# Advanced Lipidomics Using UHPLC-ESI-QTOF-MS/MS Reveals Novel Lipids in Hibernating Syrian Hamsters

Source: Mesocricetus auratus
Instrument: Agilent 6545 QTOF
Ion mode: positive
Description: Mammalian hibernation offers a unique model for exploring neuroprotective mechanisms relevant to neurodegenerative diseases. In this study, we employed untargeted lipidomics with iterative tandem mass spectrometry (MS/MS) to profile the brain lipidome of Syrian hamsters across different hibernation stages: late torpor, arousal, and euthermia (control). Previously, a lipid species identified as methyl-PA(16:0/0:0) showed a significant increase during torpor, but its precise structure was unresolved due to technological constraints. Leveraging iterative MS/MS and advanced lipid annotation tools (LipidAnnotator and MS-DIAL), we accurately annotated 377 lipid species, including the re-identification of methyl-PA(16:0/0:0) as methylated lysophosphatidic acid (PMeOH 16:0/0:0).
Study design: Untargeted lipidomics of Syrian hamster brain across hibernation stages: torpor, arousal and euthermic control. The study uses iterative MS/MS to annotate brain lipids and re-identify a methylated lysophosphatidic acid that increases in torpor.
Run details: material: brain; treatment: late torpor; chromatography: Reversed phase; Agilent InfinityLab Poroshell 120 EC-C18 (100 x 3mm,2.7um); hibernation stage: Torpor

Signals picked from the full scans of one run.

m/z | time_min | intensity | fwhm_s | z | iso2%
542.426 | 4.41 | 9.7e2 | 15 | - | -
645.493 | 4.41 | 8.5e2 | 15 | - | -
832.533 | 4.43 | 2.3e3 | 23 | 1 | -
573.458 | 4.43 | 1.6e3 | 34 | - | -
668.558 | 4.43 | 1.5e3 | 14 | - | -
370.387 | 4.43 | 1.1e3 | 61 | - | -
575.463 | 4.43 | 8.8e2 | 13 | - | -
259.190 | 4.43 | 8.6e2 | 45 | - | -
388.341 | 4.43 | 8.5e2 | 22 | - | -
129.055 | 4.43 | 8.1e2 | 15 | - | -
424.329 | 4.45 | 3.3e3 | 4 | 1 | -
439.297 | 4.45 | 3.1e3 | 6 | 1 | -
593.449 | 4.45 | 1.1e3 | 9 | - | -
716.542 | 4.45 | 8.7e2 | 14 | - | -
462.290 | 4.45 | 7.4e2 | 7 | - | -
622.444 | 4.46 | 3.1e3 | 5 | 1 | -
856.567 | 4.46 | 2.9e3 | 6 | 1 | -
385.378 | 4.46 | 2.1e3 | 35 | - | -
709.571 | 4.46 | 1.4e3 | 22 | 1 | -
904.692 | 4.46 | 1.0e3 | 39 | - | -
558.425 | 4.46 | 1.0e3 | 103 | - | -
573.412 | 4.46 | 1.0e3 | 4 | - | -
196.181 | 4.46 | 9.5e2 | 85 | - | -
543.437 | 4.48 | 2.0e3 | 11 | 1 | -
743.568 | 4.48 | 1.8e3 | 12 | 1 | -
388.317 | 4.48 | 1.1e3 | 174 | - | -
848.525 | 4.48 | 1.0e3 | 9 | - | -
836.599 | 4.50 | 3.3e3 | 12 | 1 | -
822.596 | 4.50 | 1.6e3 | 16 | 1 | -
507.368 | 4.50 | 1.2e3 | 7 | - | -
208.133 | 4.50 | 9.6e2 | 28 | - | -
421.361 | 4.50 | 8.6e2 | 119 | - | -
742.555 | 4.50 | 7.8e2 | 40 | - | -
852.595 | 4.51 | 2.9e3 | 6 | 1 | 25
759.530 | 4.51 | 1.9e3 | 14 | - | -
701.477 | 4.51 | 1.1e3 | 16 | - | -
825.531 | 4.51 | 1.1e3 | 10 | - | -
801.540 | 4.51 | 1.0e3 | 43 | - | -
417.336 | 4.51 | 9.7e2 | 5 | - | -
817.565 | 4.51 | 9.4e2 | 7 | - | -
861.669 | 4.51 | 8.3e2 | 11 | - | -
884.527 | 4.51 | 8.0e2 | 12 | - | -
763.507 | 4.51 | 8.0e2 | 4 | - | -
814.523 | 4.53 | 2.8e3 | 9 | 1 | -
463.312 | 4.53 | 8.9e2 | 10 | - | -
472.411 | 4.55 | 4.0e3 | 5 | 1 | -
450.341 | 4.55 | 2.7e3 | 58 | - | -
810.528 | 4.55 | 1.5e3 | 6 | - | -
816.639 | 4.55 | 1.4e3 | 6 | 1 | -
860.597 | 4.55 | 1.3e3 | 10 | - | -
101.060 | 4.55 | 7.7e2 | 75 | - | -
457.379 | 4.56 | 3.1e3 | 5 | 1 | -
567.437 | 4.56 | 2.5e3 | 7 | 1 | -
393.296 | 4.56 | 1.8e3 | 50 | - | -
413.266 | 4.56 | 1.5e3 | 48 | 1 | -
778.559 | 4.56 | 1.2e3 | 6 | - | -
577.457 | 4.56 | 1.2e3 | 5 | - | -
783.532 | 4.56 | 9.7e2 | 9 | - | -
858.582 | 4.58 | 2.8e3 | 12 | 1 | -
770.531 | 4.58 | 2.2e3 | 12 | 1 | -
842.587 | 4.58 | 1.4e3 | 11 | - | -
131.162 | 4.58 | 8.0e2 | 32 | - | -
441.334 | 4.60 | 5.3e3 | 6 | - | -
603.451 | 4.60 | 4.5e3 | 5 | 1 | -
766.555 | 4.60 | 3.7e3 | 14 | - | -
442.337 | 4.60 | 2.7e3 | 29 | - | -
418.368 | 4.60 | 1.7e3 | 5 | - | -
531.370 | 4.60 | 1.7e3 | 6 | - | -
772.613 | 4.60 | 1.5e3 | 11 | - | -
553.422 | 4.60 | 1.4e3 | 5 | - | -
794.518 | 4.60 | 1.2e3 | 18 | 1 | -
567.379 | 4.60 | 9.8e2 | 4 | - | -
800.572 | 4.60 | 9.3e2 | 9 | 1 | -
785.545 | 4.61 | 1.1e3 | 24 | - | -
796.527 | 4.61 | 1.0e3 | 17 | - | -
802.556 | 4.61 | 9.0e2 | 5 | - | -
821.547 | 4.61 | 8.6e2 | 7 | - | -
629.500 | 4.61 | 7.4e2 | 19 | - | -
844.602 | 4.61 | 7.4e2 | 87 | - | -
760.516 | 4.63 | 1.9e3 | 11 | - | -
820.531 | 4.63 | 1.4e3 | 20 | - | -
358.368 | 4.63 | 1.4e3 | 68 | - | -
800.544 | 4.63 | 1.1e3 | 6 | - | -
840.537 | 4.63 | 1.1e3 | 6 | - | -
841.573 | 4.63 | 1.0e3 | 19 | - | -
461.409 | 4.65 | 3.5e3 | 5 | - | -
816.538 | 4.65 | 2.9e3 | 16 | 1 | -
728.586 | 4.65 | 2.2e3 | 7 | 1 | -
363.311 | 4.65 | 8.7e2 | 69 | - | -
822.534 | 4.65 | 8.6e2 | 14 | - | -
384.359 | 4.65 | 8.4e2 | 12 | - | -
403.359 | 4.66 | 3.7e3 | 7 | 1 | -
629.470 | 4.66 | 1.6e3 | 4 | - | -
826.524 | 4.66 | 1.5e3 | 24 | 1 | -
425.338 | 4.66 | 1.1e3 | 4 | - | -
782.546 | 4.66 | 1.1e3 | 9 | - | -
114.110 | 4.66 | 8.8e2 | 17 | - | -
642.210 | 4.68 | 3.5e3 | 5 | 1 | -
798.529 | 4.68 | 1.9e3 | 18 | - | -
601.518 | 4.68 | 1.6e3 | 24 | 1 | -
